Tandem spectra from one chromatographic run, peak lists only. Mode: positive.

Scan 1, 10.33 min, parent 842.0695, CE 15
<mz>413.4525 582.8292 615.5928 692.8029 737.4142 740.8976 754.8983 799.7969 808.2237 820.5482</mz>
<y>628 618 1000 726 514 493 472 476 510 785</y>

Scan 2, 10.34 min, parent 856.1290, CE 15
<mz>518.0300 744.9309 745.3782 763.6828 765.0483 781.1135 788.8384 820.1791 852.2575 853.8100</mz>
<y>736 419 527 496 570 477 562 469 1000 670</y>

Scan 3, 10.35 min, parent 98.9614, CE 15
<mz>55.0436 63.3893</mz>
<y>500 1000</y>

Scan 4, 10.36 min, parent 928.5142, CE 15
<mz>837.8008 840.6060 851.2238 868.3822 870.0325 870.3082 892.4457 903.0770 921.8873 924.9466</mz>
<y>1000 528 563 596 575 606 966 593 795 943</y>

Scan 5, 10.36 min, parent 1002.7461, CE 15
<mz>760.3704 830.4382 859.5345 916.3707 923.5115 955.4854 974.6915 975.3577 981.8864 993.6661</mz>
<y>518 775 664 704 814 1000 557 857 668 836</y>

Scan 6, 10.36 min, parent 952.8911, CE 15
<mz>316.9737 471.4087 750.4729 803.3906 806.9866 858.4915 920.2729 941.6984 946.9620 952.8784</mz>
<y>1000 348 571 386 289 273 384 661 544 390</y>

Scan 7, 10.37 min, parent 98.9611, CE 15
<mz>63.1900 80.3045 83.7482 90.3178</mz>
<y>588 1000 441 441</y>

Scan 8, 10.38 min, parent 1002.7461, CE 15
<mz>625.2673 722.3840 833.9280 855.4779 873.7861 932.7222 957.3298 969.4734 982.1744 987.1658</mz>
<y>519 452 719 1000 647 767 510 481 695 505</y>

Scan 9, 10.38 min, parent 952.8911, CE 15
<mz>120.0817 571.5339 752.4006 822.6534 864.2179 875.2737 891.6191 896.8792 899.5956 921.3011</mz>
<y>596 313 332 313 450 526 456 1000 322 486</y>

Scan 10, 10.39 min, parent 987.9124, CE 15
<mz>91.1039 161.8001 859.9199 868.4867 874.2609 892.3968 928.6530 929.4001 930.2587 942.5846</mz>
<y>555 633 578 656 1000 763 471 596 501 688</y>

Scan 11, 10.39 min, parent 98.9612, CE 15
<mz>58.1423 66.5470 75.3024 96.7525</mz>
<y>721 851 962 1000</y>

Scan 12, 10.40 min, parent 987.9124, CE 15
<mz>66.0612 609.6436 613.3489 767.4138 823.9065 892.6276 900.3103 938.2601 980.7690 983.0723</mz>
<y>673 785 971 750 1000 667 821 774 756 785</y>

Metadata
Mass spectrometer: Waters SYNAPT G2-S
